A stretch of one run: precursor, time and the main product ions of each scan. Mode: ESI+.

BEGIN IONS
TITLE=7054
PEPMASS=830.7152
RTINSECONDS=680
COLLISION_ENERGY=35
151.0751 4
271.1320 5
284.1031 8
285.1103 10
297.1115 6
299.1266 54
300.1299 23
400.3393 8
401.3431 13
550.4004 7
551.4048 11
563.4065 8
564.4103 16
830.7079 100
END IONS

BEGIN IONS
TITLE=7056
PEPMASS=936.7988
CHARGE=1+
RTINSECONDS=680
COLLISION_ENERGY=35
165.0904 100
283.1327 9
301.1429 8
416.3612 9
427.3565 59
429.3712 40
442.4133 7
445.3691 10
549.4286 87
567.4412 14
676.8149 7
702.3965 7
872.1616 10
873.7279 28
END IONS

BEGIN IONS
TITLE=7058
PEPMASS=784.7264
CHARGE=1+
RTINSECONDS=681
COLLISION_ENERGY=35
95.0851 36
107.0852 31
109.1008 40
121.1007 35
123.1163 37
135.1166 35
163.1476 33
256.2629 28
264.2682 45
333.8222 23
502.4942 26
622.8267 23
766.7034 28
784.7224 100
END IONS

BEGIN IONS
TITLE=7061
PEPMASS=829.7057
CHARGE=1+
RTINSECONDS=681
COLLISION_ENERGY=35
151.0749 8
160.0752 4
165.0905 5
271.1322 7
284.1036 15
285.1115 14
297.1114 9
299.1271 92
399.3369 16
400.3400 27
401.3433 13
550.4005 21
563.4083 24
829.7051 100
END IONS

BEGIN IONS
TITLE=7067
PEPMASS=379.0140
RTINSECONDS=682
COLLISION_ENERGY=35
67.0809 49
68.9056 47
71.0853 76
73.0283 56
85.1012 50
89.0596 85
98.0079 47
151.0963 100
250.9312 55
311.6739 43
END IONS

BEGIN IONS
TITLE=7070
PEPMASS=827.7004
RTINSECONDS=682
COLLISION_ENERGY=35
160.0753 11
165.0906 9
240.2681 2
399.3365 100
827.6989 2
END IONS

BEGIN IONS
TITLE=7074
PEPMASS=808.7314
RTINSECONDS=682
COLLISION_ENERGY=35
88.9447 40
110.9359 54
133.1671 57
143.1120 66
158.0394 86
181.0003 88
183.0431 72
207.2583 73
217.1484 100
265.2116 99
392.3336 96
509.7231 86
552.5297 97
560.8763 96
END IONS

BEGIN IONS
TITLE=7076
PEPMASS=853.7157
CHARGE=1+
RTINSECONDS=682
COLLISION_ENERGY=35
160.0751 11
165.0904 9
266.2833 1
425.3522 100
853.7147 2
END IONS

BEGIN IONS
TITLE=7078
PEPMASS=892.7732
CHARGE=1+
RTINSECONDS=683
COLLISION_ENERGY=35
151.0749 4
165.0904 3
271.1322 3
284.1035 6
285.1104 7
297.1114 4
299.1271 39
300.1305 19
550.4000 5
551.4042 9
563.4082 5
564.4120 10
829.7052 4
830.7079 100
END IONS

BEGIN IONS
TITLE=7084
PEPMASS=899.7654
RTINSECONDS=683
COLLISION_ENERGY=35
95.0854 31
95.0909 21
110.0045 25
112.0277 23
119.9695 35
122.1581 25
134.9629 27
189.8494 32
427.9891 34
548.7831 38
899.7656 100
END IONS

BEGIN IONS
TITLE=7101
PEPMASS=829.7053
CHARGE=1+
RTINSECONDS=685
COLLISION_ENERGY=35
151.0750 7
165.0906 3
269.1166 3
271.1324 6
284.1036 13
285.1115 13
297.1115 9
299.1272 79
399.3367 5
400.3401 9
401.3433 3
550.4006 18
563.4081 24
829.7048 100
END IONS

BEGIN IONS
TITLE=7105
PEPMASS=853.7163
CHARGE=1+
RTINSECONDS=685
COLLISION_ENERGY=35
160.0754 11
165.0907 8
266.2837 2
425.3522 100
853.7091 3
END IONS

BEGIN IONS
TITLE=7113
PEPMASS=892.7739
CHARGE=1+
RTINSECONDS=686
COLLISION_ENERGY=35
165.0905 9
284.1037 6
285.1107 7
299.1271 44
300.1304 19
430.3756 7
551.4036 10
564.4116 11
577.5168 8
578.5215 14
594.5161 7
602.5196 7
620.5315 9
830.7081 100
END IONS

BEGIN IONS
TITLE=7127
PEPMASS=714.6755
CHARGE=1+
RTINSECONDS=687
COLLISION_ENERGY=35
150.0430 14
299.2592 34
430.3167 74
431.3842 11
457.9987 12
696.6160 100
END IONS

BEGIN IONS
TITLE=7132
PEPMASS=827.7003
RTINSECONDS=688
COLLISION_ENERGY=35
132.0803 1
160.0752 10
165.0905 11
238.0993 1
240.2675 2
282.0311 1
290.1382 1
382.3090 2
399.3368 100
452.9333 1
604.5707 1
756.3843 1
827.6962 5
END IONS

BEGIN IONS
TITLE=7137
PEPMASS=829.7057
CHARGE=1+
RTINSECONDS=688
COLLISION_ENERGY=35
151.0751 9
165.0904 5
203.1066 4
271.1329 5
284.1032 16
285.1112 13
297.1109 8
299.1270 86
399.3360 6
400.3399 13
401.3435 6
550.4002 18
563.4084 24
829.7047 100
END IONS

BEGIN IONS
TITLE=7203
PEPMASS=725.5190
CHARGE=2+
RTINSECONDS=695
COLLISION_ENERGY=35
133.0855 93
134.0889 16
147.3391 14
147.3496 23
147.3593 38
147.3687 16
173.4600 100
177.1118 40
494.3117 15
681.5674 21
708.6678 20
727.0309 14
1077.9540 15
1223.3954 16
END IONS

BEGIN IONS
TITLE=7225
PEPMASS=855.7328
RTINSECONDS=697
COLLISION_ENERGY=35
104.8574 2
160.0753 10
165.0906 14
171.8708 4
403.3301 5
427.3679 100
494.9290 4
533.0032 4
754.3877 4
855.7314 29
END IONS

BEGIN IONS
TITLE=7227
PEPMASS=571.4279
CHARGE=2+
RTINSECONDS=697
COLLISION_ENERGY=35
133.0854 73
147.3569 37
147.3672 17
147.3769 16
173.4601 100
177.1114 20
221.1386 21
341.3423 19
371.2263 26
373.2325 20
554.3513 21
555.4368 27
573.3627 52
1116.8000 16
END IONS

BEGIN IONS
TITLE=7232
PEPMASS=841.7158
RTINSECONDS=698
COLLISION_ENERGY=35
132.0801 1
160.0751 8
165.0903 7
193.9538 1
207.9505 1
400.3706 1
413.3524 100
495.3171 1
593.7523 1
841.7123 4
END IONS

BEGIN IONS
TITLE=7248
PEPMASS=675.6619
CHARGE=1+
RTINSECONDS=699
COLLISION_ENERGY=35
138.8811 1
178.9718 1
202.0908 1
305.1388 1
337.1407 1
441.8329 1
553.5143 1
599.1075 1
603.6129 1
675.6614 100
END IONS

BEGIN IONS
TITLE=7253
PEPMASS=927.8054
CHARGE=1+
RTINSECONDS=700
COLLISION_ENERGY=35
95.0853 50
123.9875 53
129.0833 63
149.8714 55
179.1999 90
234.8175 70
242.9622 69
250.0993 74
289.6975 71
434.3358 97
604.0270 84
649.5168 88
713.6987 99
909.8458 100
END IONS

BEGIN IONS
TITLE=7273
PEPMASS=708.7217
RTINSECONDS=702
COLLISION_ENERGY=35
133.0863 5
165.0918 5
227.2017 6
292.2634 4
327.0799 19
340.3592 5
383.1436 40
396.4211 5
439.2063 51
495.2693 100
551.3318 48
607.3950 57
663.4578 92
690.7158 30
END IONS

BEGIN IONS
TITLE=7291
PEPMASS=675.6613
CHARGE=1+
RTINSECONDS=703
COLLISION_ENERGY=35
89.0595 5
158.1402 4
207.7718 3
209.7733 4
353.0818 4
362.0265 5
433.0960 4
442.1339 4
472.5287 4
501.0446 4
511.5017 4
540.4736 4
675.6608 100
END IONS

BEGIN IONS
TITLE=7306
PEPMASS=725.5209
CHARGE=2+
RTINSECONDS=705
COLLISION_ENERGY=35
133.0855 76
173.4559 100
173.4656 100
177.1118 44
178.1143 16
221.1379 15
327.2002 17
341.3415 14
439.5746 14
511.9568 15
592.3736 17
1173.0941 15
1212.5858 17
1341.3090 19
END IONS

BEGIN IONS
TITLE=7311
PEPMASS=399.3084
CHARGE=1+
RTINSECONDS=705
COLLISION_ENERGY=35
66.9094 20
76.9973 17
151.1383 18
220.8575 18
236.0243 17
259.7823 15
262.9381 21
296.2931 26
336.1454 20
399.3080 100
END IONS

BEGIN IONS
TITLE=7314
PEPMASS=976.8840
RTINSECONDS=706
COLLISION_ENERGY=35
97.9875 8
127.1380 12
165.0904 46
179.0879 17
189.1297 11
219.9684 14
226.0339 13
283.0231 12
548.5031 100
554.1625 17
END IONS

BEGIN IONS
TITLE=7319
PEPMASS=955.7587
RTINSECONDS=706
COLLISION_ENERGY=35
119.9228 13
170.1076 23
328.2973 21
373.9752 25
452.1834 22
486.8383 22
527.5280 100
679.6182 25
797.6264 28
922.6824 28
END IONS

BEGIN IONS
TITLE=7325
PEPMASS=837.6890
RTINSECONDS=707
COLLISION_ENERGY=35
94.0521 3
94.9651 3
106.0233 4
133.0853 7
145.8357 5
199.8342 6
295.7424 8
409.3207 18
565.3447 7
616.3793 8
837.6919 100
END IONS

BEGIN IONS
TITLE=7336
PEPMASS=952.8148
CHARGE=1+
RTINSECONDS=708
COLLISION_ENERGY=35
102.0302 30
133.0856 49
133.1012 30
140.0321 33
165.0906 100
189.0178 47
210.9757 43
225.8099 42
297.3485 53
604.5419 50
634.5016 57
702.7210 66
END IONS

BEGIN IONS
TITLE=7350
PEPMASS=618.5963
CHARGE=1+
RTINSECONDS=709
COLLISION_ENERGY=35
173.4630 3
618.5963 100
END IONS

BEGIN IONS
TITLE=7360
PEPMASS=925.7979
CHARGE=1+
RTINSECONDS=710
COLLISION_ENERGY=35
114.0757 37
122.8457 40
128.9561 37
135.1415 43
139.8291 43
141.8129 33
451.8983 57
576.7609 53
578.5190 81
643.5189 55
752.2257 65
774.6887 67
792.6953 100
840.3965 55
END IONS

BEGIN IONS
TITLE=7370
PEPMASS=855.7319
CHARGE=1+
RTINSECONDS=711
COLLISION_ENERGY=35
160.0755 11
165.0908 8
268.2997 2
427.3681 100
855.7300 2
END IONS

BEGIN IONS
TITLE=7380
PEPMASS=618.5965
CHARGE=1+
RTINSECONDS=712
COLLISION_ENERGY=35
173.4558 2
173.4654 3
618.5959 100
END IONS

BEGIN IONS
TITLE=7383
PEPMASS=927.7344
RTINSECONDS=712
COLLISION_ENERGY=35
99.0839 8
116.1553 9
128.9537 9
130.9948 10
158.0129 11
167.8486 13
185.8375 12
289.3357 14
312.9359 13
393.3477 14
463.2092 14
495.4055 15
705.6939 14
927.7399 100
END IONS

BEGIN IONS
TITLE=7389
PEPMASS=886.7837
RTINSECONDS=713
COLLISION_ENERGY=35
99.9197 56
100.0853 57
131.8862 59
165.0905 98
328.9489 85
374.7247 90
396.4724 80
456.3615 100
538.8961 99
635.0409 90
851.9432 93
886.7906 99
END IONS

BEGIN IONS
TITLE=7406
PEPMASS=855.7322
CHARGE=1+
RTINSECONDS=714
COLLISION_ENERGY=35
160.0751 10
165.0904 8
268.2995 2
410.3425 1
427.3677 100
855.7259 2
END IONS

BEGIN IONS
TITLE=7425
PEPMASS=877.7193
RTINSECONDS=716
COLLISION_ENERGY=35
93.0695 2
117.0904 3
125.0686 3
133.0854 5
145.9633 3
165.0904 5
182.2348 4
273.8401 4
578.5185 5
877.7221 100
END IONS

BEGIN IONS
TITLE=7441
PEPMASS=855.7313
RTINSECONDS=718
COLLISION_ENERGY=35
95.0852 1
114.9727 1
157.1006 2
160.0752 12
165.0904 10
187.8429 2
197.8666 2
259.1029 2
268.2992 3
427.3678 100
445.1085 2
604.0339 2
855.7292 6
END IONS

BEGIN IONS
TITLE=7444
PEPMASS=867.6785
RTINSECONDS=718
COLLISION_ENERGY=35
171.9435 17
233.2012 18
265.1491 20
319.8017 22
331.9081 18
422.2169 17
430.8699 17
815.3867 19
867.6785 100
END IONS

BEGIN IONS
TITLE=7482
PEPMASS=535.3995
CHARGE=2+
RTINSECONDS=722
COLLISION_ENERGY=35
125.2657 11
133.0854 54
173.4554 68
173.4650 100
177.1116 16
199.1250 14
299.8790 10
330.6347 10
399.8216 10
421.4254 10
444.7554 10
647.0473 10
716.9908 11
729.9645 12
END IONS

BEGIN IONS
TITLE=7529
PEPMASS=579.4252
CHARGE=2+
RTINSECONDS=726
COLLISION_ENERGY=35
133.0856 29
173.4556 73
173.4651 100
200.0891 13
216.8530 13
221.1381 13
236.2458 12
319.8042 14
327.9785 16
363.0023 16
365.5585 13
581.2715 16
679.2785 13
854.6160 15
END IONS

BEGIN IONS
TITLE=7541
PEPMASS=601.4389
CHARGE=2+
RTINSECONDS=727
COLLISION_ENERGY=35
133.0854 37
173.4630 100
177.1116 11
200.4684 9
239.2074 9
243.1514 10
272.7568 9
294.3404 9
400.2159 10
416.2575 13
417.2603 11
603.5606 15
790.6044 9
874.7757 9
END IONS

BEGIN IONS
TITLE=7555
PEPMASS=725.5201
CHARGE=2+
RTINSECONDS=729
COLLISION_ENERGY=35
133.0855 85
147.3540 27
147.3623 26
147.3731 19
165.0907 25
173.4629 100
177.1116 40
221.6388 20
429.3730 29
430.3772 26
680.6813 21
708.6732 60
820.8549 17
871.8638 20
END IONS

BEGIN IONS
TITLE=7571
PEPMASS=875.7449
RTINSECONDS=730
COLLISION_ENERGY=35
163.1114 5
165.0906 92
166.0941 6
179.1060 6
191.1062 5
205.1218 16
429.3720 100
447.3829 75
576.5047 8
578.5180 6
718.3311 5
801.9563 5
804.0825 4
857.7327 6
END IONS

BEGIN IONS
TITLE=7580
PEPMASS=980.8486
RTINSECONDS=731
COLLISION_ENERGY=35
132.0069 42
133.0851 45
135.1166 47
137.9698 51
184.8446 51
186.9745 51
275.3181 64
277.2568 54
343.2246 52
369.3521 64
379.8242 60
437.7602 65
524.0245 61
980.8417 100
END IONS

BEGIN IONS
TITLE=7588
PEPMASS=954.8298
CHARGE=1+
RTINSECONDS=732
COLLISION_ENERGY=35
144.9673 54
155.8749 45
212.7755 50
369.3506 100
482.7031 60
699.7684 76
END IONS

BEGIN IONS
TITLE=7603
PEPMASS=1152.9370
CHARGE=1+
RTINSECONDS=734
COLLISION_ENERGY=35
124.1504 33
165.0905 90
232.9873 32
265.2522 100
287.1388 36
331.2635 45
359.2571 69
387.2536 47
405.2619 42
423.2755 42
431.3883 72
495.5546 39
513.7886 37
879.5598 42
END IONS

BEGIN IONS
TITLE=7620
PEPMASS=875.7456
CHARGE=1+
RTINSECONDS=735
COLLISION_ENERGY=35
133.0859 3
137.0958 3
165.0907 100
166.0941 37
167.0973 6
264.2682 3
429.3730 14
430.3770 24
431.3802 13
479.6696 3
496.7969 2
657.7819 3
804.6743 3
814.8021 3
END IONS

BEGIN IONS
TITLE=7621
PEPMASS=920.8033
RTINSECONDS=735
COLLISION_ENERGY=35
102.9835 2
114.1124 2
133.0854 9
148.0571 3
165.0906 100
173.0323 3
177.1113 7
177.1285 3
249.0494 3
389.8978 4
429.3723 50
430.3760 6
903.6523 5
911.1131 5
END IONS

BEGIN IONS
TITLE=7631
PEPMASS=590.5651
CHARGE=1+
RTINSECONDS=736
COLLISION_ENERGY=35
89.0592 1
190.2418 1
506.3296 1
590.5648 100
END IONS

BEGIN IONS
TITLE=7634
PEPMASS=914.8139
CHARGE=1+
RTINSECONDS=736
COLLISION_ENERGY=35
96.9231 41
120.9645 54
132.8552 55
226.8181 66
247.1301 67
340.6653 68
470.3682 86
914.8065 100
END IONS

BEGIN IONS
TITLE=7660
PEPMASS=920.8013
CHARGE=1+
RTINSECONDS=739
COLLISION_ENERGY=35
95.0852 1
137.0957 2
163.1113 2
165.0906 100
166.0940 2
177.0905 2
179.1062 1
191.1064 2
205.1218 5
219.1371 1
401.3406 1
429.3718 64
430.3752 5
447.3821 5
END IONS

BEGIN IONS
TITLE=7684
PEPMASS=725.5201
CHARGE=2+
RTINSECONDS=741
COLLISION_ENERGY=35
133.0855 81
147.3515 22
147.3604 44
147.3709 19
173.4603 100
177.1116 43
199.1242 22
221.1378 17
255.1039 17
533.4198 16
675.2653 18
727.0203 34
1269.0518 18
1347.3448 16
END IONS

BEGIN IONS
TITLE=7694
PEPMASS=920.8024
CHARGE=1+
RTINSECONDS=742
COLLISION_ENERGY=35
133.0857 1
137.0958 2
163.1114 3
165.0907 100
166.0940 2
177.0906 2
179.1067 1
191.1059 2
205.1220 4
219.1373 1
233.1535 1
429.3722 75
430.3751 4
447.3826 6
END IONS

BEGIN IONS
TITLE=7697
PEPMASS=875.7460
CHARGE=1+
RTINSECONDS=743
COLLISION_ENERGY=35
95.0853 3
97.1009 2
109.1009 2
137.0957 2
163.1115 3
165.0907 100
177.0906 2
205.1220 5
429.3721 54
447.3827 4
575.5019 15
576.5052 30
603.5339 6
604.5366 12
END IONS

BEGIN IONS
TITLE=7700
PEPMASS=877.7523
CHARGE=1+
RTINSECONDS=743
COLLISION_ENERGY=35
133.0855 18
165.0906 100
166.0940 52
167.0959 10
177.1119 7
323.9461 6
340.2157 6
429.3726 14
430.3759 44
431.3795 37
432.3824 16
577.5076 9
578.5132 8
595.8705 7
END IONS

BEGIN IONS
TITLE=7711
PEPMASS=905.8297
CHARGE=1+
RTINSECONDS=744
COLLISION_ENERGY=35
113.1124 19
133.0855 39
138.9127 18
151.1361 19
151.8958 19
177.1118 25
233.7778 21
242.2852 22
265.2381 21
459.4672 100
477.4784 77
601.5208 31
905.8416 50
END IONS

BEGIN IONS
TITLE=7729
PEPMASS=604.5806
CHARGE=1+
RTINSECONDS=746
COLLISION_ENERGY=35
173.4588 6
264.2677 1
604.5805 100
END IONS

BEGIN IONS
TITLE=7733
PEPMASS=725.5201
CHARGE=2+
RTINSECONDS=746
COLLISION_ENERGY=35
133.0602 6
133.0855 28
173.4600 100
177.1119 14
208.1397 7
221.1379 7
267.1123 7
307.2408 7
315.2733 6
315.4276 7
341.3410 9
727.0253 20
988.9500 7
1128.9093 8
END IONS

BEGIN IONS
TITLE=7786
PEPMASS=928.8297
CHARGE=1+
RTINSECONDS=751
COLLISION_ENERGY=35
128.8371 41
138.0719 46
159.9529 42
181.9200 44
380.0134 52
458.9060 48
480.2682 52
551.8278 58
601.5159 83
628.5363 84
629.5363 100
630.5535 67
631.5602 77
928.8381 68
END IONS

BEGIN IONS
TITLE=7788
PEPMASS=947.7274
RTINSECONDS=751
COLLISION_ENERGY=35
146.9040 22
164.7965 21
169.0930 21
248.7172 29
307.7332 24
367.3322 25
518.3188 26
778.3143 28
879.7410 100
883.8324 58
893.7378 30
END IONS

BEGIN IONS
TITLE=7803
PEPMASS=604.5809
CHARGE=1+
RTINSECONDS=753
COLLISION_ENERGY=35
173.4610 3
604.5802 100
END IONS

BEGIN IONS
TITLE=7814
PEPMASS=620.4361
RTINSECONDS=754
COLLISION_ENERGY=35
89.0594 56
121.0644 27
133.0856 50
147.0800 17
177.1116 28
227.2003 33
233.1895 37
277.2155 45
491.2852 23
548.3305 18
564.3544 17
590.9673 17
603.4092 44
620.4387 100
END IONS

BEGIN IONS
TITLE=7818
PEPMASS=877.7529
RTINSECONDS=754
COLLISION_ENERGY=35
137.0959 3
165.0907 100
166.0940 36
167.0963 4
205.1220 3
219.1369 2
429.3730 15
430.3766 28
431.3800 17
448.3870 3
577.5124 5
578.5176 4
579.5264 3
604.5335 3
END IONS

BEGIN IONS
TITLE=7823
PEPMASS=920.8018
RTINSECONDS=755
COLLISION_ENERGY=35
95.0853 3
97.1010 1
109.1010 2
133.0856 2
135.1164 2
137.0959 1
163.1116 2
165.0907 100
179.1067 2
205.1218 4
429.3721 60
430.3747 3
447.3832 3
903.6520 1
END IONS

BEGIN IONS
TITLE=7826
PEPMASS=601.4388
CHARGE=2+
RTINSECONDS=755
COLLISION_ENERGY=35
133.0855 75
147.3498 26
147.3608 53
147.3700 28
147.3791 17
172.0852 16
173.4580 100
173.4671 20
177.1115 32
241.3664 16
417.2579 23
519.2084 16
688.8541 18
1011.6392 19
END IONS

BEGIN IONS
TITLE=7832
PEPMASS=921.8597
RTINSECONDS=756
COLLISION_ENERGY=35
95.0853 2
109.1009 2
137.0958 2
163.1114 3
165.0907 100
166.0940 18
179.1065 1
191.1059 2
205.1219 3
429.3720 35
430.3755 34
447.3832 3
448.3856 2
904.6673 1
END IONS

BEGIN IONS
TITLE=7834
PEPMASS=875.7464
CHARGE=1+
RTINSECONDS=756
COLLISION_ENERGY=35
137.0957 2
149.0957 1
163.1114 2
165.0907 100
177.0907 2
179.1062 1
191.1064 1
205.1219 4
429.3720 47
447.3827 4
575.5017 2
576.5054 3
578.5206 2
602.5211 2
END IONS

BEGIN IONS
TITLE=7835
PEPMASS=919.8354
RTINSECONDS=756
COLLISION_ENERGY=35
135.9007 3
136.1030 3
165.0909 100
186.1396 3
197.8072 3
247.1055 3
429.3732 48
429.3984 4
447.3830 5
525.2278 4
712.7587 4
END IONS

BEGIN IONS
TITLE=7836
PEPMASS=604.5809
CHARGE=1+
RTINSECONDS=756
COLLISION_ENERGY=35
604.4657 1
604.4881 1
604.5800 100
604.6958 1
END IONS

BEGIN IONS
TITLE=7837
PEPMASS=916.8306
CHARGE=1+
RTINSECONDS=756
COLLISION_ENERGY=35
119.8443 41
132.9994 47
135.1037 36
144.0334 40
198.9662 65
235.9734 53
325.3791 52
522.6675 60
611.5165 55
781.9873 55
871.9335 61
900.1100 63
906.5068 56
916.8400 100
END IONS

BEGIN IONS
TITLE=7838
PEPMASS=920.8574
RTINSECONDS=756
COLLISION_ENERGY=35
95.0852 2
109.1008 1
133.0856 2
137.0957 2
163.1114 2
165.0907 100
177.0906 2
179.1064 2
191.1060 2
205.1219 4
429.3721 55
430.3756 2
447.3824 4
903.6564 2
END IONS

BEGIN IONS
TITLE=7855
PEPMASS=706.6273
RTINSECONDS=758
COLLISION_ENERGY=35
89.0595 1
164.1835 1
181.1355 1
191.9437 1
397.3302 1
400.1437 1
706.6280 100
END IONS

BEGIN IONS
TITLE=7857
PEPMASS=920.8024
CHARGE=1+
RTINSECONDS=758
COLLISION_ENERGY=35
137.0958 2
163.1115 2
165.0907 100
166.0940 2
177.0906 2
179.1063 1
191.1062 2
205.1219 4
219.1374 1
429.3721 63
430.3753 4
447.3824 5
END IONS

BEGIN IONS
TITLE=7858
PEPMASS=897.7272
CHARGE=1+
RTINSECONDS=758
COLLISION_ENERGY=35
203.0673 4
451.3541 10
454.3410 1
469.3643 100
469.4097 2
897.7283 6
END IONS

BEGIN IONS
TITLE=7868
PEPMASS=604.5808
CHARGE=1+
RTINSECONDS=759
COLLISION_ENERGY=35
173.4610 5
604.5804 100
END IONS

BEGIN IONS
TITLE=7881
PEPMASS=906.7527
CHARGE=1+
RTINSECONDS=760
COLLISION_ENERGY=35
95.0852 4
109.1008 3
163.1113 4
165.0904 25
177.0905 4
179.0694 4
191.1062 3
205.1217 5
429.3721 100
443.3511 8
447.3821 8
835.8220 8
853.8361 6
906.7569 9
END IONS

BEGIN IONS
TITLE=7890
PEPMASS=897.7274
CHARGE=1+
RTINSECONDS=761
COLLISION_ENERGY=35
203.0675 3
346.9757 1
442.6531 1
451.3536 9
469.3644 100
730.3340 1
897.7258 4
END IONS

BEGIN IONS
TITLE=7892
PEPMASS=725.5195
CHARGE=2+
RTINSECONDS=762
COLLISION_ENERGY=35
133.0855 58
134.0886 13
173.4628 100
177.1116 27
206.4626 10
221.1386 11
412.2249 10
473.4049 11
555.0927 15
576.1743 12
621.7257 11
727.0233 23
828.9276 10
833.0106 12
END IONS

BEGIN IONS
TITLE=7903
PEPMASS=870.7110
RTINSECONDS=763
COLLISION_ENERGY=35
95.0850 69
121.1012 58
123.1163 47
135.1167 59
187.0749 100
287.2357 73
290.9688 65
375.4433 65
470.2209 73
494.9891 64
541.0477 68
606.8743 66
720.1863 70
783.9188 73
END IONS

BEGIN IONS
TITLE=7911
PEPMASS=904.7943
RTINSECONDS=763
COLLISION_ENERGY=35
133.0855 10
161.0957 100
177.1117 6
201.1265 4
203.1063 41
217.1583 21
219.1739 4
235.1688 5
259.1686 11
341.3425 5
473.3999 4
529.4620 31
545.4576 6
851.0198 4
END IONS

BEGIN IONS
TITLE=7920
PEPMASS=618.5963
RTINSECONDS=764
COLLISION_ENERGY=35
87.0122 2
88.1094 2
130.0086 2
194.7709 2
265.0119 2
278.0442 2
315.2484 2
351.0961 2
464.1000 2
468.4417 2
618.5963 100
END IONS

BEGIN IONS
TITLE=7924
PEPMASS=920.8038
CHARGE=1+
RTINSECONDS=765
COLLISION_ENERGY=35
137.0958 2
163.1115 2
165.0907 100
166.0940 2
177.0907 2
179.1064 1
191.1064 2
205.1220 4
429.3722 57
430.3757 3
447.3828 5
END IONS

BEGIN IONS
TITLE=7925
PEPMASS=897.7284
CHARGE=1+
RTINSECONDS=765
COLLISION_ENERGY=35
203.0671 4
451.3539 10
469.3645 100
897.7274 6
END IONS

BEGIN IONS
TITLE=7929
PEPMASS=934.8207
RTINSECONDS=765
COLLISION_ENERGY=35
95.0854 2
137.0955 2
165.0907 100
167.8418 2
175.1668 2
177.0903 3
205.1225 7
292.3335 3
296.7154 3
319.0272 3
429.3728 72
443.3531 6
447.3843 5
505.5095 4
END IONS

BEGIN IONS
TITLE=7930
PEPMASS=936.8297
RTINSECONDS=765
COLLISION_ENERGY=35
165.0905 100
166.0939 41
269.0625 21
354.2820 22
429.3715 47
430.3760 63
431.3810 45
446.3628 22
564.6050 23
639.7659 21
647.2415 20
698.2776 21
810.3708 21
932.7130 21
END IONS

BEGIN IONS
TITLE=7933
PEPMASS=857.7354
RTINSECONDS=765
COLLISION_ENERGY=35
133.0855 25
163.1113 5
165.0906 28
177.1116 10
199.1248 5
205.1222 6
221.1375 5
288.3083 4
356.0696 4
418.3683 4
429.3724 100
647.3477 5
791.1146 4
857.7472 18
END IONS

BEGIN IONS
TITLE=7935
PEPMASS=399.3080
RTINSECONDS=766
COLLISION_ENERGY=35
71.0853 12
182.2356 10
211.7592 8
228.1627 10
251.7376 11
296.2943 21
318.7265 9
399.3079 100
END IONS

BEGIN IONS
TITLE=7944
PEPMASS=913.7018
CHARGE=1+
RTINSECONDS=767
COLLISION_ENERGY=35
123.9484 6
141.1200 6
256.9250 9
264.2683 14
308.3832 9
468.1405 9
485.3390 100
558.6954 8
598.3011 9
615.1663 8
913.7038 20
END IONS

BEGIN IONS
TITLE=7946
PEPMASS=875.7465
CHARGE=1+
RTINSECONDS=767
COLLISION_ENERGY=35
137.0957 2
149.0959 1
163.1114 3
165.0907 100
177.0907 2
179.1062 2
191.1064 2
205.1219 5
219.1374 2
429.3721 57
447.3827 5
END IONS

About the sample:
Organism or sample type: Homo sapiens
Mass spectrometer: Obitrap ID-X Tribrid
Method: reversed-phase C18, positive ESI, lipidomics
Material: tibial bone
Time: 219 days post-mortem
Clinical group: deceased body donor
Decomposition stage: Skeletonised
Dataset: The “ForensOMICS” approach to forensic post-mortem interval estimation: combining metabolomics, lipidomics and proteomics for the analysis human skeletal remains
